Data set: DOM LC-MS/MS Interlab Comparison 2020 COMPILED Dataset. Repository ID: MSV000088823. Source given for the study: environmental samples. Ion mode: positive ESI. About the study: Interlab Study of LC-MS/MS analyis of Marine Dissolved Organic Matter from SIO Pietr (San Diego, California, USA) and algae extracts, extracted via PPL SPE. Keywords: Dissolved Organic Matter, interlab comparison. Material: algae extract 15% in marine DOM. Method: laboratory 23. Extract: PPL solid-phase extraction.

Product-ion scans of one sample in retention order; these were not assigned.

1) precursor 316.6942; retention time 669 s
mz,intensity
158.1616,192
240.2337,999
241.2370,72
249.1500,53
251.1293,267
283.1557,63

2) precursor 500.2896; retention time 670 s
mz,intensity
161.1193,81
175.1339,280
233.1761,291
241.2370,105
251.1292,178
261.1113,310
291.2183,157
433.1878,89
435.1674,86
449.1833,147
449.2195,87
451.1626,117
451.1987,135
453.1778,128
463.1988,126
465.1782,106
465.2146,149
467.1940,145
467.2299,83
481.2097,167
481.2458,94
483.1890,122
483.2251,172
483.3554,999
484.3588,256
485.2049,133
485.2196,80
498.2356,78

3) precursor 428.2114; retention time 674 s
mz,intensity
271.3205,999
379.1774,45
409.1879,41
411.2038,44
426.2057,163

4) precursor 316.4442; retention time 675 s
mz,intensity
158.1616,175
243.1241,79
257.1398,57
271.3172,134
271.3206,999

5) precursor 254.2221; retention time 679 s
mz,intensity
198.0820,999
199.0854,98
200.0778,51

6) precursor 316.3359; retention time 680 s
mz,intensity
158.1616,49
182.0506,46
198.0819,72
199.0790,285
199.0853,831
200.0778,712
231.1393,79
233.1186,150
249.1501,119
254.1449,51
255.1483,999
263.1657,61
265.1450,68
267.1606,62
269.1401,42

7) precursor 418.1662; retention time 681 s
mz,intensity
193.1235,294
207.1393,414
339.1458,353
341.1765,297
349.1666,260
367.1407,583
367.1773,486
369.1566,544
371.1357,274
371.1509,338
371.1872,368
381.1570,274
381.1930,384
383.1723,269
383.1875,338
385.1670,379
385.2033,342
387.1821,355
388.2539,999
389.1616,353
399.1675,441
399.1821,333
399.2036,378
399.2189,352
401.1830,332
401.1979,629
403.1774,578
403.2138,472

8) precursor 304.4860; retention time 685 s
mz,intensity
152.1511,95
157.1232,40
198.0802,190
198.0820,999
198.0838,157
199.0854,94
200.0778,42
212.2386,243

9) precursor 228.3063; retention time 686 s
mz,intensity
151.1127,350
161.0971,229
169.1233,157
179.1077,357
197.1184,379
198.1218,44
212.2386,60
215.1291,999
216.1324,127

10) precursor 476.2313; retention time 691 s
mz,intensity
176.9695,355
192.1395,540
407.1726,434
409.1883,321
411.2036,362
415.2135,322
425.1465,413
425.1829,878
425.1988,405
427.1624,549
427.1777,384
427.1985,492
429.1930,481
439.1987,534
441.1934,328
441.2295,375
443.1726,390
443.2090,774
445.1876,322
457.1885,346
457.2097,506
457.2245,566
459.2038,878
459.2401,747
461.1833,508
461.2195,999
461.2557,389
476.2300,358

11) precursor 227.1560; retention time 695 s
mz,intensity
149.0970,132
167.1077,999
168.1110,96
177.0921,70
195.1028,140

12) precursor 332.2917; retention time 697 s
mz,intensity
167.1077,121
265.1450,110
299.3520,999

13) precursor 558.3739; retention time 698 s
mz,intensity
175.1339,230
186.1427,45
233.1761,201
291.2184,147
309.2291,54
349.2602,78
363.2318,44
507.1888,43
507.2256,56
509.2045,70
511.2208,45
521.2409,49
523.2207,59
523.2568,43
525.2357,45
539.2510,59
541.2314,56
541.2670,54
541.3976,999
542.4011,284
543.2621,46

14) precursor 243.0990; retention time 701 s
mz,intensity
163.1127,106
165.1284,213
175.1128,230
193.1235,999
194.1268,116
211.1341,185
225.1499,135
229.1448,169

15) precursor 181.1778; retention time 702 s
mz,intensity
163.1127,999
165.1284,842
176.9694,243

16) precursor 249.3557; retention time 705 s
mz,intensity
173.0972,210
173.1547,999
176.9695,247
181.1234,235
189.0922,294
189.1285,331
223.1343,206
225.1500,198

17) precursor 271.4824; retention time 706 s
mz,intensity
161.1334,216
163.1127,159
167.0866,219
171.1178,118
175.1492,999
176.1526,135
176.9695,78
177.1648,75
179.1077,77
181.1234,218
189.0921,74
189.1285,335
191.1078,122
193.1235,105
193.1599,167
197.1548,91
207.1392,554
209.1185,337
221.1186,85
221.1549,107
225.1499,443
227.1290,80
235.1706,159
239.1656,181
257.1762,74

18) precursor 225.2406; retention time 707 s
mz,intensity
149.0970,564
151.1127,337
153.0919,807
157.1021,195
161.1335,632
163.1127,246
165.0920,208
165.1284,290
167.1077,424
171.1178,285
175.1128,999
179.1441,502
189.1285,228
191.1078,244
193.1235,817
197.1548,978
207.1392,449
209.1549,187
223.1318,186

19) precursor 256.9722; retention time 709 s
mz,intensity
151.1126,63
161.1334,149
163.1491,88
165.0919,48
167.1077,46
173.1334,81
176.9694,45
177.0920,47
179.1441,90
180.1758,187
181.1598,82
189.1285,74
193.0871,51
195.1028,62
195.1391,80
197.1548,262
203.1290,53
205.1234,67
207.1392,368
208.1426,56
208.1708,273
225.1499,512
226.1531,58
226.1815,999
227.1848,124
239.1656,49
255.1581,111

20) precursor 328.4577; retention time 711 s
mz,intensity
158.1185,999
159.1219,97
164.1253,86
176.1292,534
177.1326,41
263.1657,54
281.1765,82
310.2395,701
311.2429,139

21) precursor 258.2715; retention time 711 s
mz,intensity
158.1185,60
176.1292,50
180.1758,98
208.1709,203
226.1815,999
227.1849,150

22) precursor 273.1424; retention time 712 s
mz,intensity
159.1219,52
161.1334,123
163.1127,70
165.1284,79
167.1077,47
171.1178,65
173.1336,138
175.1128,116
176.1292,198
180.1758,189
181.1234,44
181.1791,44
189.1285,225
191.1078,86
193.1235,314
207.1392,341
208.1425,58
208.1708,999
209.1185,216
225.1499,294
226.1816,47
227.1292,143
228.1325,44
239.1656,179
240.1690,45
241.1814,107
259.1920,194
271.1897,72

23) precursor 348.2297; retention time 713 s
mz,intensity
176.1292,103
176.9695,59
180.1758,360
181.1598,137
189.1284,62
191.1077,73
193.1234,69
207.1391,91
208.1709,224
225.1499,116
237.1501,61
247.1344,78
259.1920,329
265.1450,999
266.1483,211
273.1500,60
279.1607,78
287.1660,63
289.1451,72
297.1715,104
310.2398,78
315.1610,101
319.1560,65
328.2502,289
329.1766,73
331.1563,60
331.1924,110
333.1716,90

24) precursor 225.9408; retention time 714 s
mz,intensity
149.0970,43
151.1127,57
157.1021,73
161.1334,48
163.1491,245
164.1525,48
165.1284,139
167.1077,72
173.1335,102
175.1128,189
176.9694,47
177.0921,66
179.1441,53
180.1757,999
181.1022,73
181.1598,89
181.1791,157
189.1285,43
190.1602,52
193.1235,325
195.1027,106
207.1392,114
208.1709,193

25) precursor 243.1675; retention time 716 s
mz,intensity
157.1021,86
165.1284,420
166.1317,51
175.1128,190
193.1235,189
201.1497,46
211.1341,320
212.1375,43
229.1448,999
230.1482,145

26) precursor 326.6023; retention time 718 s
mz,intensity
163.1902,144
165.1284,77
176.9695,59
197.0821,81
217.1236,64
219.1029,55
219.1392,70
229.1449,561
233.1185,86
233.1550,58
235.0978,56
237.1500,97
247.1343,999
249.1499,105
251.1292,56
261.1499,70
265.1450,100
274.1898,58
277.1452,88
277.1815,57
279.1245,67
279.1607,940
281.1764,83
291.1610,63
293.1401,106
295.1556,64
307.1923,59
309.1715,80

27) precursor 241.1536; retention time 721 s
mz,intensity
149.0970,49
151.1127,56
153.1283,298
163.1127,819
164.1161,140
165.1284,65
173.0972,341
181.1234,999
182.1268,109
183.1391,140
191.1078,885
192.1112,122
193.1235,58
207.1392,73
209.1185,390
210.1218,57
211.1342,55
227.1292,314
228.1325,47
239.1656,54

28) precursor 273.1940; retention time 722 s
mz,intensity
153.1283,73
163.1127,361
164.1161,54
173.0971,160
181.1234,549
182.1268,55
191.1078,898
192.1112,153
207.1392,56
209.1185,698
210.1219,95
227.1292,999
228.1325,123
239.1656,108
241.1449,147

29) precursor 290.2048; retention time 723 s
mz,intensity
163.1127,190
173.0972,75
178.1318,57
181.1234,298
191.1078,994
192.1112,98
209.1185,596
210.1218,90
227.1291,999
228.1325,115
239.1656,139
241.1449,617
242.1483,83
288.2703,43
288.2913,65

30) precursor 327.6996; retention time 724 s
mz,intensity
158.1184,47
170.1185,52
174.9932,999
175.9966,44
176.9695,44
176.9902,126
181.1235,60
191.1077,44
192.1110,42
209.1184,284
227.1292,160
234.1502,45
235.1707,51
241.1449,173
245.1550,71
251.0015,102
252.9986,56
263.1657,92
266.1766,97
277.1452,60
277.1815,116
278.1847,42
279.1607,56
281.1764,164

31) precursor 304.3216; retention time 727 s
mz,intensity
159.1178,81
161.1335,43
177.1285,293
178.1318,50
179.1441,168
205.1235,87
209.1549,999
210.1582,130
223.1342,457
224.1376,59
237.1499,311
238.1533,47
239.1656,40
255.1606,617
256.1639,110
257.1764,188
287.1870,74

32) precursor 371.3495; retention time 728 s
mz,intensity
177.1285,45
223.1342,68
237.1499,45
255.1606,143
268.2651,999
269.2684,177

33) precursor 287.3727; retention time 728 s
mz,intensity
157.0868,74
159.1178,494
161.1334,158
175.1492,77
177.1284,999
178.1318,137
179.1441,147
185.1335,65
189.1133,76
189.1649,347
203.1290,97
203.1443,61
205.1236,194
207.1392,62
209.1549,709
210.1582,123
211.1705,290
221.1548,86
223.1342,659
224.1375,70
237.1499,215
239.1656,952
240.1690,138
241.1449,62
249.1864,96
255.1606,148
269.1763,67
269.2685,228

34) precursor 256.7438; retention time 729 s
mz,intensity
159.1178,42
161.1334,335
162.1368,45
171.1178,44
177.1284,121
177.1648,54
179.1441,417
180.1475,49
189.1285,168
191.1806,107
197.1548,77
201.1650,45
207.1392,999
208.1426,141
219.1757,124
225.1499,134
237.1863,115
239.1656,113
243.1605,120

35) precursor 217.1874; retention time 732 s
mz,intensity
153.0919,608
154.0953,58
157.1233,127
167.1077,43
185.1184,602
203.1290,999
204.1324,85

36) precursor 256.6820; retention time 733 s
mz,intensity
153.0919,256
153.1283,153
157.1233,42
159.1178,60
161.1334,359
162.1368,45
169.1022,43
171.1179,50
177.1285,190
179.1441,590
180.1475,64
187.1129,55
189.1285,231
191.1806,72
195.1391,48
197.1548,73
205.1235,192
207.1392,999
208.1426,134
219.1757,50
223.1342,140
225.1499,126
237.1864,52
239.1269,76
239.1656,158
241.1449,139
243.1606,60

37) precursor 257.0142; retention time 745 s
mz,intensity
149.1334,145
159.1178,330
160.1211,44
161.1334,59
163.1127,45
167.1440,999
168.1474,102
169.1022,128
177.1284,409
178.1318,60
179.1441,99
187.1128,171
188.1162,43
195.1391,476
196.1425,90
205.1235,434
206.1269,80
207.1392,60
223.1342,506
224.1375,113
225.1499,47
241.1449,466
242.1483,90
243.1605,45

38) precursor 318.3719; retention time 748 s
mz,intensity
173.1335,137
175.1492,90
191.1442,317
192.1476,50
193.1599,191
219.1393,70
223.1706,999
224.1740,163
225.1863,57
237.1499,225
251.1657,140
269.1764,403
270.1797,63
287.1871,86
301.2028,98

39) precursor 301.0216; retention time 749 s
mz,intensity
153.0919,90
173.1335,999
174.1369,114
175.1492,274
176.1525,47
191.1442,879
192.1476,165
193.1599,289
201.1286,54
219.1393,174
223.1342,45
223.1706,901
224.1740,137
225.1863,59
237.1499,622
238.1533,89
241.1449,62
249.1500,133
251.1657,172
253.1814,270
254.1847,42
255.1606,82
269.1763,123
299.3520,166

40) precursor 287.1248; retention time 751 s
mz,intensity
221.1549,145
225.1863,84
239.1656,61
253.1813,128
257.1762,69
285.2053,999

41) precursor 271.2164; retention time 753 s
mz,intensity
175.1492,221
185.1336,86
193.1599,126
203.1443,197
214.1134,78
221.1549,999
222.1583,148
239.1656,221
253.1814,94
257.1763,80

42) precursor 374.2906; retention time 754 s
mz,intensity
175.1492,144
183.1390,44
222.1582,48
239.1656,251
240.1690,58
257.1763,77
265.1814,65
275.1658,82
293.1765,999
294.1798,187
307.1921,177
308.1955,52
323.1875,43
323.2237,43
325.2028,162
357.2292,54
359.1874,44

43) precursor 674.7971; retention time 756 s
mz,intensity
175.1339,165
176.9694,167
195.1392,145
224.8379,253
225.1725,142
233.1761,162
291.1971,167
339.1800,177
349.2606,124
657.4819,999
658.4857,294
673.2899,354

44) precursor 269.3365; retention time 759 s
mz,intensity
167.1441,55
175.1492,54
191.1442,43
193.1599,113
195.1392,999
196.1425,130
221.1550,64
237.1500,95
255.1606,40

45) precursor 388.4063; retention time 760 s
mz,intensity
167.1440,67
175.1492,113
193.1599,243
194.1633,79
195.1391,465
196.1425,234
237.1499,325
241.1449,71
255.1606,171
257.1762,60
261.1864,112
270.1763,171
271.1921,75
277.2180,65
289.1815,297
293.2130,61
303.1973,82
307.1922,208
318.2294,160
321.2079,999
322.2112,203
337.2027,56
339.2186,250
341.1977,86
353.2344,272
354.2374,63
371.2451,105
373.2029,55

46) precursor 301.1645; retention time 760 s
mz,intensity
195.1392,999
196.1425,59
203.1807,52
209.1549,44
219.1393,67
225.1864,48
235.1707,161
237.1499,164
253.1813,279
254.1846,56
255.1606,185
267.1971,107
299.3519,115

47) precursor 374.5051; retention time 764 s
mz,intensity
155.1076,115
187.1340,500
195.1392,83
203.1290,96
223.0978,122
227.1655,115
255.1242,240
269.1764,61
275.1658,487
276.1692,99
277.2179,220
291.2336,93
293.1765,61
305.2131,79
307.1923,999
308.1956,210
309.2443,223
323.2238,79
323.2599,57
325.2029,167
337.2031,55
339.2187,271
340.2220,75
343.2137,58
358.2610,95
361.2033,61
370.2248,62
372.2768,61

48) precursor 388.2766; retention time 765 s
mz,intensity
187.1340,180
255.1242,140
271.1921,90
275.1657,78
287.1658,65
289.1815,284
307.1922,999
308.1956,267
309.1715,64
309.2079,96
319.2287,65
321.2079,565
322.2113,109
323.1873,60
323.2236,61
337.2030,131
339.1821,71
339.2186,338
340.2219,90
341.1766,64
341.1976,96
353.2342,168
355.1927,60
359.1873,73
371.2451,93
373.2036,62
375.1798,127
379.2135,60

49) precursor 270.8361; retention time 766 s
mz,intensity
159.1178,41
161.1334,68
173.1335,62
175.1492,554
176.1525,74
181.1598,121
185.1336,135
191.1442,60
193.1599,343
195.1391,84
203.1443,224
209.1549,69
211.1705,41
213.1134,100
219.1393,85
221.1549,504
222.1583,79
237.1499,112
239.1656,287
255.1605,62
257.1762,999
258.1796,138

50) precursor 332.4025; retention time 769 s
mz,intensity
159.1147,40
187.1493,141
189.1649,117
205.1599,433
206.1633,64
207.1756,167
237.1864,999
238.1897,175
239.2020,96
251.1657,148
265.1814,73
269.1764,54
283.1921,289
284.1954,50
315.2185,88
318.2295,416
323.1845,43

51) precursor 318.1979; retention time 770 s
mz,intensity
187.1492,60
188.1526,49
205.1599,220
206.1633,42
237.1499,393
237.1863,59
238.1533,61
239.2020,68
255.1606,999
256.1639,155
267.1971,80
269.1763,384
270.1797,64
